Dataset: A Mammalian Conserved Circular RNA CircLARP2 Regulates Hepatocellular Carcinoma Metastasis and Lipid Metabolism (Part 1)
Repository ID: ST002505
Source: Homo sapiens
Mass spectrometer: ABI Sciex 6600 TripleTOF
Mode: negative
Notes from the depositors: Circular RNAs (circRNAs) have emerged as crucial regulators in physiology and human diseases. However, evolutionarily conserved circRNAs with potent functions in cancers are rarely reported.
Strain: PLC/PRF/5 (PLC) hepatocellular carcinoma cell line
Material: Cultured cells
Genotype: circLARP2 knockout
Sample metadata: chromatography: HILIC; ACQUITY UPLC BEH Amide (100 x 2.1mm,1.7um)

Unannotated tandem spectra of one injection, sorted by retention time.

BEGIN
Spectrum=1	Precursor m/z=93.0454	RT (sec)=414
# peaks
40.0193 (rel. 1.00)
END

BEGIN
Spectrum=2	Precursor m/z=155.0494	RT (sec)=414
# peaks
59.0158 (rel. 1.00)
94.0467 (rel. 0.13)
76.9726 (rel. 0.10)
81.0451 (rel. 0.10)
93.0424 (rel. 0.10)
66.0362 (rel. 0.05)
94.9783 (rel. 0.05)
109.0324 (rel. 0.05)
109.0382 (rel. 0.05)
40.0184 (rel. 0.03)
END

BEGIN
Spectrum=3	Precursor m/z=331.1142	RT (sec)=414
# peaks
154.0611 (rel. 1.00)
78.9576 (rel. 0.51)
171.0036 (rel. 0.36)
137.0350 (rel. 0.11)
93.0465 (rel. 0.09)
136.0466 (rel. 0.07)
96.9674 (rel. 0.05)
109.0412 (rel. 0.05)
110.0722 (rel. 0.05)
145.0949 (rel. 0.05)
END

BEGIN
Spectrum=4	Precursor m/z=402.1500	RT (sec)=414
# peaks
225.1024 (rel. 1.00)
154.0611 (rel. 0.86)
214.0513 (rel. 0.81)
206.0685 (rel. 0.38)
110.0722 (rel. 0.23)
78.9601 (rel. 0.18)
140.0135 (rel. 0.18)
162.0756 (rel. 0.18)
171.0073 (rel. 0.12)
181.1077 (rel. 0.12)
END

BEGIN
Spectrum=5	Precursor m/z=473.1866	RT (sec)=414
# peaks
225.1024 (rel. 1.00)
154.0611 (rel. 0.18)
110.0692 (rel. 0.07)
375.0367 (rel. 0.07)
412.1383 (rel. 0.07)
74.0218 (rel. 0.04)
88.0397 (rel. 0.04)
163.0896 (rel. 0.04)
301.1098 (rel. 0.04)
337.9698 (rel. 0.04)
END

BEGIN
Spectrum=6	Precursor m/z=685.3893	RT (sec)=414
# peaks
685.3846 (rel. 1.00)
671.3023 (rel. 0.11)
655.3827 (rel. 0.08)
383.2281 (rel. 0.06)
450.2231 (rel. 0.03)
656.3723 (rel. 0.03)
667.3690 (rel. 0.03)
160.0605 (rel. 0.01)
355.2101 (rel. 0.01)
385.2112 (rel. 0.01)
END

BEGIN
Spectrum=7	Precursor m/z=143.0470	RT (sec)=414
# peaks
59.0115 (rel. 1.00)
60.0131 (rel. 0.20)
60.9912 (rel. 0.20)
61.0176 (rel. 0.20)
80.9162 (rel. 0.20)
END

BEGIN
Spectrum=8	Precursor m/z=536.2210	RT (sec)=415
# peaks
536.2232 (rel. 1.00)
492.1860 (rel. 0.98)
328.1231 (rel. 0.96)
372.1469 (rel. 0.56)
448.1653 (rel. 0.37)
228.0657 (rel. 0.32)
211.0399 (rel. 0.27)
416.1846 (rel. 0.25)
272.0862 (rel. 0.17)
171.0440 (rel. 0.14)
END

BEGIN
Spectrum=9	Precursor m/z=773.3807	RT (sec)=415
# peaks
773.3736 (rel. 1.00)
375.0394 (rel. 0.04)
743.3630 (rel. 0.04)
634.0656 (rel. 0.03)
483.2645 (rel. 0.02)
755.3832 (rel. 0.02)
199.0116 (rel. 0.01)
225.0919 (rel. 0.01)
305.0090 (rel. 0.01)
376.0305 (rel. 0.01)
END

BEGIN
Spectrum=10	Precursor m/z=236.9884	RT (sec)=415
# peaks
42.9990 (rel. 1.00)
120.9794 (rel. 1.00)
138.9911 (rel. 0.67)
102.9657 (rel. 0.33)
116.9260 (rel. 0.33)
END

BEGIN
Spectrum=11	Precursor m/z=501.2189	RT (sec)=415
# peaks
501.2205 (rel. 1.00)
171.0385 (rel. 0.13)
100.0424 (rel. 0.10)
114.0540 (rel. 0.07)
119.0307 (rel. 0.07)
154.0105 (rel. 0.07)
196.0632 (rel. 0.07)
59.0115 (rel. 0.03)
74.0230 (rel. 0.03)
84.0077 (rel. 0.03)
END

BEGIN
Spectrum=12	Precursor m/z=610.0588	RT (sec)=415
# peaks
610.0500 (rel. 1.00)
111.0177 (rel. 0.35)
305.0114 (rel. 0.16)
498.0326 (rel. 0.16)
96.9660 (rel. 0.12)
384.9961 (rel. 0.12)
501.2142 (rel. 0.12)
78.9576 (rel. 0.08)
110.0368 (rel. 0.08)
174.9825 (rel. 0.08)
END

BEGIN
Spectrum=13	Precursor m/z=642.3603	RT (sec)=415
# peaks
610.0535 (rel. 1.00)
305.0090 (rel. 0.50)
322.0429 (rel. 0.50)
337.0379 (rel. 0.50)
625.3212 (rel. 0.50)
78.9589 (rel. 0.25)
110.0368 (rel. 0.25)
111.0221 (rel. 0.25)
210.9930 (rel. 0.25)
211.0052 (rel. 0.25)
END

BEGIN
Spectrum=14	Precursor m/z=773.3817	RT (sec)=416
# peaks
773.3774 (rel. 1.00)
743.3668 (rel. 0.07)
642.3471 (rel. 0.04)
375.0367 (rel. 0.03)
483.2521 (rel. 0.03)
642.3828 (rel. 0.02)
770.9566 (rel. 0.02)
376.0305 (rel. 0.01)
498.0138 (rel. 0.01)
610.0326 (rel. 0.01)
END

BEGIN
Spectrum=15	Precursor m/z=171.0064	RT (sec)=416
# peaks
78.9564 (rel. 1.00)
END

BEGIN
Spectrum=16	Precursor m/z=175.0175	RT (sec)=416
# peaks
59.0136 (rel. 1.00)
78.9627 (rel. 0.67)
138.9365 (rel. 0.33)
END

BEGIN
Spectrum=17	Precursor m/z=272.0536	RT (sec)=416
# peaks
78.9602 (rel. 1.00)
171.0055 (rel. 0.62)
96.9702 (rel. 0.09)
153.0008 (rel. 0.02)
END

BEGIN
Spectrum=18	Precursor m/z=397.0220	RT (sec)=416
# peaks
197.0009 (rel. 1.00)
199.0157 (rel. 1.00)
89.0260 (rel. 0.75)
100.0480 (rel. 0.75)
100.0396 (rel. 0.50)
59.0126 (rel. 0.25)
143.0391 (rel. 0.25)
154.0088 (rel. 0.25)
176.0455 (rel. 0.25)
196.9831 (rel. 0.25)
END

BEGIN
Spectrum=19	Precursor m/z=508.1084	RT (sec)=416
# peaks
241.0039 (rel. 1.00)
259.0194 (rel. 1.00)
346.0566 (rel. 1.00)
END

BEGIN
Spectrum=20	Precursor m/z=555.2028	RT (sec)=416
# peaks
225.0983 (rel. 1.00)
329.0988 (rel. 0.15)
154.0594 (rel. 0.12)
307.1158 (rel. 0.12)
226.0986 (rel. 0.08)
72.0071 (rel. 0.04)
110.0663 (rel. 0.04)
119.0292 (rel. 0.04)
293.0789 (rel. 0.04)
311.9760 (rel. 0.04)
END

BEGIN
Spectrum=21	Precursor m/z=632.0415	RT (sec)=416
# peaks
632.0330 (rel. 1.00)
225.1025 (rel. 0.51)
111.0177 (rel. 0.24)
294.9365 (rel. 0.12)
304.0258 (rel. 0.12)
305.0066 (rel. 0.12)
276.9590 (rel. 0.06)
307.1108 (rel. 0.06)
406.9688 (rel. 0.06)
498.0328 (rel. 0.06)
END

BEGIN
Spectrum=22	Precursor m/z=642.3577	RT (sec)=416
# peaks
642.3616 (rel. 1.00)
305.0189 (rel. 0.10)
530.0848 (rel. 0.10)
625.3284 (rel. 0.10)
632.0365 (rel. 0.10)
225.0814 (rel. 0.05)
329.1396 (rel. 0.05)
338.0448 (rel. 0.05)
399.0003 (rel. 0.05)
419.0016 (rel. 0.05)
END

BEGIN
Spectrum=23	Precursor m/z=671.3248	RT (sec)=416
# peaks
671.3243 (rel. 1.00)
406.2349 (rel. 0.13)
450.2411 (rel. 0.11)
642.3616 (rel. 0.07)
627.3469 (rel. 0.06)
59.0136 (rel. 0.04)
160.0641 (rel. 0.04)
220.0963 (rel. 0.04)
252.1769 (rel. 0.04)
321.1258 (rel. 0.04)
END

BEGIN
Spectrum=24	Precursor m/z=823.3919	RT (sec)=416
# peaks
671.3317 (rel. 1.00)
671.3499 (rel. 0.52)
406.2519 (rel. 0.21)
642.3723 (rel. 0.21)
805.8759 (rel. 0.21)
814.3906 (rel. 0.21)
450.2203 (rel. 0.10)
450.2471 (rel. 0.10)
451.2316 (rel. 0.10)
642.3474 (rel. 0.10)
END

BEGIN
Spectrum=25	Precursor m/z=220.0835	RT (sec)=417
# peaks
220.1734 (rel. 1.00)
END

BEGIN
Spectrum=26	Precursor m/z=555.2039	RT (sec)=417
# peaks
225.0962 (rel. 1.00)
154.0646 (rel. 0.06)
88.0384 (rel. 0.04)
207.0844 (rel. 0.04)
307.1059 (rel. 0.04)
59.0104 (rel. 0.02)
113.0164 (rel. 0.02)
142.0526 (rel. 0.02)
226.1050 (rel. 0.02)
276.9613 (rel. 0.02)
END

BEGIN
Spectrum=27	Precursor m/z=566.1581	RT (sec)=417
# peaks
225.1046 (rel. 1.00)
61.9906 (rel. 0.45)
225.0962 (rel. 0.35)
154.0594 (rel. 0.14)
307.1035 (rel. 0.14)
375.0286 (rel. 0.14)
61.9785 (rel. 0.07)
110.0751 (rel. 0.07)
160.0569 (rel. 0.07)
161.0433 (rel. 0.07)
END

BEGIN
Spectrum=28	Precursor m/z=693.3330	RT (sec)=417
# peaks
693.3314 (rel. 1.00)
648.2762 (rel. 0.14)
648.2583 (rel. 0.05)
225.1046 (rel. 0.02)
453.9908 (rel. 0.02)
552.0081 (rel. 0.02)
573.2851 (rel. 0.02)
691.1281 (rel. 0.02)
END

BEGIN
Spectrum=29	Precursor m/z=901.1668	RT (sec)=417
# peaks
901.1592 (rel. 1.00)
693.3166 (rel. 0.25)
154.0577 (rel. 0.05)
572.1149 (rel. 0.05)
648.2261 (rel. 0.05)
648.2690 (rel. 0.05)
648.2905 (rel. 0.05)
694.3085 (rel. 0.05)
742.9840 (rel. 0.05)
END

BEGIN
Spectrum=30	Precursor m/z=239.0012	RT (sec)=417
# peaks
154.0680 (rel. 1.00)
93.0464 (rel. 1.00)
61.9884 (rel. 0.89)
137.0366 (rel. 0.76)
78.9601 (rel. 0.60)
109.0470 (rel. 0.45)
110.0736 (rel. 0.45)
59.0190 (rel. 0.30)
67.0287 (rel. 0.30)
80.0388 (rel. 0.30)
END
